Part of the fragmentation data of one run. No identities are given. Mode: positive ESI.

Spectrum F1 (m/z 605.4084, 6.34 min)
537.389	999
329.145	317
314.863	300
209.079	271
409.178	271
562.424	266
243.212	260
603.467	254
247.001	248
400.930	248

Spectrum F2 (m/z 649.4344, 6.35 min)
133.981	999
216.992	684
537.393	641
383.091	630
403.013	619
109.101	608
260.922	608
376.277	597
217.996	554
442.962	532

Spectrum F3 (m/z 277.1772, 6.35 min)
149.022	999
144.961	704
117.058	434
150.027	410
185.923	410
111.115	393
145.020	385
121.028	377
112.958	369
247.233	369

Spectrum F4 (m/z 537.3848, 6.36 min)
537.392	999
234.994	92
216.982	84
385.169	50
403.176	43
225.156	42
180.983	40
389.161	39
253.009	37
369.207	37

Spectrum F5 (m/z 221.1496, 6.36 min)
105.071	999
121.062	926
119.088	873
109.098	582
123.115	576
147.113	496
111.077	423
133.098	417
103.054	410
147.080	390

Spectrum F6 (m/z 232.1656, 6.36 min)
232.169	999
216.139	837
217.145	692
202.123	272
184.110	178
157.935	101
159.082	99
166.012	99
115.049	96
147.114	92

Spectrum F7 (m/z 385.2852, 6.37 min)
385.289	999
201.016	143
290.038	133
234.986	130
368.354	128
185.112	123
272.949	123
207.097	121
293.094	116
336.128	116

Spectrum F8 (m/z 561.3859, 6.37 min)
561.394	999
471.051	160
495.255	138
333.968	113
389.145	111
233.180	106
308.097	106
316.114	101
288.917	99
358.048	96

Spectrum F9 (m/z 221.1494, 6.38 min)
121.066	999
161.097	899
145.105	849
109.097	729
137.093	679
138.061	659
191.167	629
147.119	579
107.052	549
122.079	529

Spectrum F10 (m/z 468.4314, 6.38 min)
368.352	999
311.294	929
369.356	347
468.437	216
102.090	197
328.320	158
312.295	155
329.320	93
123.115	82
310.311	66

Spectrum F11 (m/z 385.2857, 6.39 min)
95.084	999
142.127	777
111.112	708
312.296	666
182.892	652
137.095	638
174.094	610
350.917	610
382.351	583
283.268	569

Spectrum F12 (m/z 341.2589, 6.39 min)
234.995	999
216.980	899
144.964	821
341.255	599
165.979	577
249.252	522
293.209	488
314.163	488
237.006	466
163.111	444

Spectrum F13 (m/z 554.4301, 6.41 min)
340.319	999
283.262	804
341.323	319
123.117	295
102.091	225
342.331	139
366.330	134
125.004	131
284.261	114
162.023	99

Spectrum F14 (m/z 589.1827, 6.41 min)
300.980	999
298.980	586
301.991	486
589.184	420
224.002	330
255.998	263
267.010	260
226.006	253
268.006	246
587.196	246

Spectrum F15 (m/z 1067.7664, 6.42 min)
553.376	999
313.179	861
554.383	626
537.398	488
538.410	247
551.415	225
314.182	171
385.164	171
450.298	168
556.383	163

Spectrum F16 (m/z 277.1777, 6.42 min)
149.021	999
110.978	434
233.192	369
161.003	352
121.039	328
126.954	328
144.965	328
206.073	319
234.985	311
107.086	287

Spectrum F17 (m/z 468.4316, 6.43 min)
311.293	999
368.351	988
102.090	242
369.354	209
312.296	190
328.319	107
370.359	82
123.112	63
313.296	56
128.106	52

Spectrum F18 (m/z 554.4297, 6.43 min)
340.320	999
283.262	677
313.180	370
255.110	295
123.119	247
284.260	196
554.436	169
263.194	155
341.323	148
305.023	127

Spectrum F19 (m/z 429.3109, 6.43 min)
429.317	999
202.106	185
123.119	107
427.314	92
133.065	86
311.280	86
98.958	83
386.217	79
318.183	77
268.296	75

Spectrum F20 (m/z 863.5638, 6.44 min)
349.175	999
537.392	816
538.396	441
350.180	360
342.813	168
505.732	139
310.280	136
350.257	134
348.947	131
370.339	131

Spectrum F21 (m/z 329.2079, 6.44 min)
284.087	999
255.217	404
172.995	382
234.998	382
116.940	367
155.088	360
206.988	360
180.952	353
182.941	353
136.941	345

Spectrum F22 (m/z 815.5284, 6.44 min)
537.390	999
538.391	411
539.391	109
123.115	102
461.111	100
301.134	93
337.761	90
420.899	88
578.490	86
285.729	84

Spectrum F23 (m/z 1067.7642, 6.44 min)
553.385	999
313.181	418
537.395	278
554.387	242
555.374	173
314.185	119
315.171	116
538.386	107
139.946	93
295.898	89

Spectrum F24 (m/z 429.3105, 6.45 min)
429.312	999
177.909	114
255.156	102
293.134	102
330.749	102
202.098	99
166.102	95
109.103	93
267.108	89
385.162	89

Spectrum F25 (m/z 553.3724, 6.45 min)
340.320	999
283.257	406
313.181	373
202.106	336
314.175	322
551.364	285
102.099	243
236.979	224
337.205	224
140.035	215

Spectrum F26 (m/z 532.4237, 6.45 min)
143.016	999
385.172	695
216.984	613
115.022	496
403.181	476
105.001	336
234.990	332
144.966	320
236.987	297
386.175	258

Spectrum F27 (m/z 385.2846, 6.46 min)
354.048	999
286.254	742
157.020	666
327.150	666
215.911	636
300.938	621
189.043	605
175.019	575
262.063	575
341.149	575

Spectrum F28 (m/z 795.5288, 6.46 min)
795.540	999
450.295	356
534.387	276
450.797	250
534.891	228
366.202	184
535.867	164
123.029	161
279.113	153
535.908	145

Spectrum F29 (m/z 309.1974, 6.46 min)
219.018	999
132.112	634
293.131	526
297.159	505
110.972	473
254.194	473
111.117	462
184.892	462
175.027	451
201.002	451

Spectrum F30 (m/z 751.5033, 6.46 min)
253.018	999
199.088	851
569.343	835
441.183	802
404.180	786
618.362	753
630.137	753
529.376	737
538.386	737
623.177	737

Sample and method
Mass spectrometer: maXis
Extract: methanol
Dose: 10 µM
Run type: standard
Data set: NIH Pharmacologically Active Library
